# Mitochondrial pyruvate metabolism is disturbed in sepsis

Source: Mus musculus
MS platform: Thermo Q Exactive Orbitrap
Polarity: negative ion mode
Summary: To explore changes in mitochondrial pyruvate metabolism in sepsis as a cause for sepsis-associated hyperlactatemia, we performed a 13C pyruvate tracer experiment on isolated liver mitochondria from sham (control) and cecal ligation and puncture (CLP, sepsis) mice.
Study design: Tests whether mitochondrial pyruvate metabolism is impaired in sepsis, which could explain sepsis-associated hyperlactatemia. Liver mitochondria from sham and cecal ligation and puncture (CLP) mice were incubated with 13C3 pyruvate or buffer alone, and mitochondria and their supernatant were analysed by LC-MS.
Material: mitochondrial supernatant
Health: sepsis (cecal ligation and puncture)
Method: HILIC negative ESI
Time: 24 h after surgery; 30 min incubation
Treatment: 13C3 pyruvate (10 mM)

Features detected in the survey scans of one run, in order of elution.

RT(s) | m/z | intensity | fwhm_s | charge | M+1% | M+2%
802 | 103.004 | 3.0e6 | 27 | - | - | -
803 | 379.134 | 3.3e6 | 21 | 1 | 16 | -
803 | 87.046 | 8.3e5 | 5 | - | - | -
804 | 155.002 | 8.3e6 | 50 | - | - | -
804 | 147.030 | 2.0e6 | 6 | - | - | -
804 | 139.040 | 3.3e5 | 3 | - | - | -
805 | 108.996 | 1.7e6 | 203 | - | - | -
805 | 226.108 | 1.7e6 | 76 | - | - | -
805 | 240.123 | 7.7e5 | 21 | - | - | -
805 | 401.116 | 6.0e5 | 23 | - | - | -
806 | 258.206 | 4.6e5 | 69 | - | - | -
806 | 139.040 | 3.4e5 | 2 | - | - | -
809 | 147.030 | 2.9e6 | 5 | - | - | -
809 | 353.160 | 4.5e5 | 39 | - | - | -
809 | 139.040 | 3.9e5 | 3 | - | - | -
810 | 212.910 | 8.3e5 | 38 | - | - | -
810 | 228.196 | 6.5e5 | 70 | - | - | -
810 | 240.087 | 4.0e5 | 46 | - | - | -
814 | 172.958 | 5.4e6 | 130 | - | - | -
815 | 230.139 | 4.3e5 | 86 | - | - | -
817 | 147.030 | 5.6e6 | 9 | - | - | -
818 | 251.055 | 6.6e5 | 23 | - | - | -
818 | 144.075 | 4.0e5 | 73 | - | - | -
820 | 199.022 | 3.6e5 | 27 | - | - | -
821 | 274.165 | 1.1e6 | 93 | 1 | 17 | -
822 | 143.071 | 4.7e6 | 87 | - | - | -
822 | 191.092 | 1.5e6 | 43 | 1 | 9 | -
822 | 186.973 | 1.5e6 | 182 | - | - | -
822 | 154.947 | 1.2e6 | 133 | - | - | -
822 | 173.957 | 6.0e5 | 126 | - | - | -
822 | 128.072 | 5.5e5 | 298 | - | - | -
822 | 206.118 | 4.1e5 | 51 | - | - | -
822 | 139.040 | 3.3e5 | 10 | - | - | -
823 | 240.123 | 7.1e5 | 5 | - | - | -
824 | 225.074 | 3.0e5 | 37 | - | - | -
827 | 172.134 | 3.6e5 | 154 | - | - | -
828 | 161.082 | 1.5e6 | 68 | 1 | 7 | -
828 | 174.955 | 3.8e5 | 129 | - | - | -
828 | 139.040 | 3.1e5 | 6 | - | - | -
829 | 179.035 | 4.8e5 | 33 | - | - | -
830 | 342.246 | 3.3e5 | 98 | - | - | -
833 | 270.097 | 6.1e5 | 38 | - | - | -
835 | 199.007 | 3.3e5 | 26 | - | - | -
836 | 254.103 | 3.1e6 | 44 | - | - | -
836 | 183.066 | 3.0e5 | 121 | - | - | -
838 | 182.082 | 1.2e6 | 142 | 1 | 11 | -
838 | 252.123 | 8.6e5 | 50 | 1 | 16 | -
838 | 312.144 | 4.0e5 | 46 | - | - | -
838 | 223.084 | 4.0e5 | 43 | - | - | -
839 | 210.040 | 5.2e5 | 26 | - | - | -
839 | 166.051 | 6.5e5 | 48 | - | - | -
841 | 115.042 | 4.4e5 | 16 | - | - | -
841 | 139.040 | 3.1e5 | 14 | - | - | -
842 | 198.046 | 3.0e5 | 28 | - | - | -
843 | 253.068 | 4.1e5 | 18 | - | - | -
843 | 341.242 | 1.5e6 | 118 | - | - | -
844 | 197.043 | 4.2e6 | 31 | - | - | -
844 | 158.082 | 3.5e6 | 106 | - | - | -
844 | 211.027 | 3.4e5 | 22 | - | - | -
844 | 279.045 | 3.3e5 | 27 | - | - | -
844 | 129.019 | 7.3e6 | 34 | 1 | 5 | -
844 | 131.035 | 6.5e6 | 35 | - | - | -
846 | 149.034 | 3.1e5 | 18 | - | - | -
847 | 214.181 | 8.3e6 | 158 | - | - | -
847 | 353.160 | 3.0e5 | 10 | - | - | -
847 | 255.106 | 4.1e5 | 43 | - | - | -
848 | 145.014 | 8.2e6 | 8 | - | - | -
853 | 130.087 | 7.1e5 | 82 | - | - | -
855 | 272.149 | 3.4e5 | 112 | - | - | -
856 | 225.113 | 3.1e5 | 58 | - | - | -
856 | 131.035 | 7.0e6 | 15 | - | - | -
856 | 103.040 | 6.6e6 | 119 | - | - | -
856 | 85.066 | 5.3e5 | 41 | - | - | -
856 | 163.025 | 3.4e5 | 45 | - | - | -
858 | 129.092 | 1.2e6 | 96 | - | - | -
858 | 149.009 | 5.5e5 | 19 | - | - | -
858 | 263.212 | 3.9e5 | 104 | - | - | -
858 | 119.025 | 3.3e5 | 199 | - | - | -
858 | 174.041 | 3.0e5 | 31 | - | - | -
858 | 188.056 | 4.4e6 | 21 | 1 | 7 | -
858 | 124.040 | 6.9e5 | 67 | - | - | -
858 | 182.118 | 6.6e5 | 114 | - | - | -
859 | 132.038 | 4.0e5 | 38 | - | - | -
861 | 286.165 | 8.0e5 | 146 | - | - | -
861 | 96.960 | 7.0e6 | 38 | - | - | -
861 | 270.134 | 7.3e5 | 34 | - | - | -
862 | 216.909 | 3.7e5 | 28 | - | - | -
862 | 264.962 | 3.5e5 | 25 | - | - | -
863 | 227.936 | 3.1e5 | 20 | - | - | -
863 | 260.149 | 6.6e5 | 143 | - | - | -
864 | 118.998 | 7.4e5 | 26 | - | - | -
867 | 244.939 | 9.6e5 | 23 | - | - | -
867 | 242.175 | 6.1e5 | 74 | - | - | -
867 | 240.123 | 7.7e5 | 76 | - | - | -
867 | 243.050 | 4.0e5 | 19 | - | - | -
867 | 248.998 | 3.8e5 | 26 | - | - | -
867 | 200.949 | 3.6e5 | 24 | - | - | -
868 | 166.996 | 3.0e6 | 27 | 1 | 6 | -
869 | 227.017 | 4.7e5 | 27 | - | - | -
870 | 299.920 | 4.0e5 | 17 | - | - | -
870 | 155.035 | 3.4e5 | 9 | - | - | -
870 | 318.154 | 3.2e5 | 56 | - | - | -
872 | 147.030 | 4.3e6 | 9 | - | - | -
872 | 276.964 | 3.2e5 | 14 | - | - | -
872 | 256.991 | 3.1e5 | 13 | - | - | -
873 | 173.082 | 5.9e6 | 56 | - | - | -
873 | 201.077 | 1.3e6 | 27 | - | - | -
873 | 175.061 | 4.4e5 | 38 | - | - | -
873 | 134.895 | 3.2e5 | 45 | - | - | -
874 | 256.118 | 9.8e5 | 208 | - | - | -
874 | 236.129 | 3.3e5 | 82 | - | - | -
875 | 141.056 | 3.0e6 | 94 | - | - | -
875 | 155.035 | 3.3e5 | 2 | - | - | -
877 | 131.071 | 1.3e6 | 66 | - | - | -
877 | 215.184 | 1.0e6 | 115 | - | - | -
877 | 97.066 | 6.2e5 | 45 | - | - | -
878 | 147.020 | 7.9e5 | 38 | - | - | -
878 | 173.009 | 5.3e5 | 25 | - | - | -
878 | 98.956 | 3.4e5 | 29 | - | - | -
880 | 191.019 | 4.9e5 | 43 | - | - | -
881 | 147.030 | 3.0e6 | 5 | - | - | -
881 | 227.148 | 4.6e5 | 87 | - | - | -
881 | 171.910 | 4.6e5 | 36 | - | - | -
881 | 155.035 | 3.7e5 | 3 | - | - | -
882 | 226.144 | 3.3e6 | 122 | - | - | -
883 | 155.035 | 3.9e5 | 16 | - | - | -
884 | 156.067 | 1.2e6 | 44 | - | - | -
884 | 188.913 | 3.7e5 | 26 | - | - | -
884 | 170.991 | 8.4e5 | 34 | - | - | -
885 | 116.983 | 4.5e5 | 27 | - | - | -
886 | 159.066 | 2.3e6 | 60 | - | - | -
887 | 113.061 | 1.4e6 | 46 | - | - | -
888 | 174.085 | 4.9e5 | 53 | - | - | -
892 | 145.051 | 4.9e6 | 50 | 1 | 7 | -
892 | 141.019 | 3.6e6 | 2 | - | - | -
892 | 440.049 | 1.0e6 | 18 | - | - | -
893 | 284.110 | 5.5e5 | 62 | - | - | -
893 | 442.047 | 4.5e5 | 17 | - | - | -
895 | 97.029 | 2.7e6 | 26 | - | - | -
895 | 225.059 | 3.5e5 | 27 | - | - | -
895 | 196.954 | 3.1e5 | 19 | - | - | -
896 | 200.129 | 2.1e6 | 82 | - | - | -
896 | 71.014 | 9.2e5 | 40 | - | - | -
896 | 147.030 | 2.0e6 | 7 | - | - | -
896 | 181.045 | 1.5e6 | 18 | - | - | -
897 | 224.056 | 3.5e6 | 28 | - | - | -
899 | 111.081 | 9.2e6 | 42 | - | - | -
899 | 113.022 | 1.3e6 | 200 | 1 | 12 | -
899 | 158.893 | 3.5e5 | 166 | - | - | -
899 | 137.061 | 3.1e5 | 59 | - | - | -
900 | 99.006 | 6.3e5 | 197 | - | - | -
902 | 237.074 | 5.4e5 | 38 | - | - | -
903 | 147.030 | 1.9e6 | 8 | - | - | -
903 | 205.035 | 1.8e6 | 23 | - | - | -
903 | 112.085 | 7.3e5 | 41 | - | - | -
904 | 257.102 | 4.6e5 | 38 | - | - | -
906 | 250.108 | 4.7e5 | 42 | - | - | -
909 | 176.101 | 1.1e6 | 40 | - | - | -
909 | 227.090 | 3.8e5 | 34 | - | - | -
909 | 176.909 | 4.9e5 | 65 | - | - | -
910 | 147.030 | 1.7e6 | 2 | - | - | -
910 | 185.009 | 8.0e5 | 26 | - | - | -
910 | 144.045 | 3.6e5 | 58 | - | - | -
911 | 254.139 | 4.3e5 | 99 | - | - | -
912 | 155.002 | 7.4e6 | 64 | - | - | -
912 | 147.030 | 1.7e6 | 2 | - | - | -
912 | 177.040 | 1.2e6 | 43 | - | - | -
913 | 191.056 | 7.7e5 | 631 | - | - | -
913 | 180.066 | 5.1e5 | 53 | - | - | -
913 | 208.134 | 3.0e6 | 105 | - | - | -
913 | 167.035 | 3.9e5 | 36 | - | - | -
914 | 140.035 | 7.2e5 | 30 | - | - | -
917 | 240.124 | 7.3e5 | 17 | - | - | -
917 | 284.149 | 3.4e5 | 74 | - | - | -
917 | 155.002 | 7.1e6 | 12 | - | - | -
917 | 244.155 | 6.9e5 | 128 | - | - | -
917 | 209.137 | 4.1e5 | 81 | - | - | -
918 | 240.160 | 8.2e5 | 67 | 1 | 16 | -
918 | 300.180 | 1.0e6 | 69 | - | - | -
920 | 244.118 | 3.3e5 | 67 | - | - | -
921 | 186.113 | 1.7e6 | 98 | 1 | 10 | -
921 | 147.030 | 1.5e6 | 3 | - | - | -
922 | 200.092 | 3.4e6 | 43 | - | - | -
923 | 182.988 | 3.8e5 | 78 | - | - | -
924 | 165.019 | 5.5e5 | 30 | - | - | -
924 | 201.096 | 3.3e5 | 33 | - | - | -
925 | 147.030 | 1.3e6 | 10 | - | - | -
925 | 170.119 | 2.7e6 | 131 | - | - | -
925 | 185.082 | 8.3e5 | 210 | - | - | -
928 | 228.123 | 2.5e6 | 35 | - | - | -
928 | 146.090 | 9.0e5 | 40 | - | - | -
928 | 136.077 | 6.9e5 | 134 | - | - | -
930 | 127.076 | 1.8e6 | 128 | - | - | -
930 | 272.113 | 1.7e6 | 35 | - | - | -
930 | 239.079 | 3.2e5 | 8 | - | - | -
931 | 229.127 | 3.8e5 | 29 | - | - | -
932 | 219.050 | 5.3e5 | 44 | - | - | -
935 | 280.158 | 9.0e5 | 31 | - | - | -
940 | 143.035 | 8.9e6 | 31 | 1 | 6 | -
940 | 269.121 | 4.1e6 | 30 | - | - | -
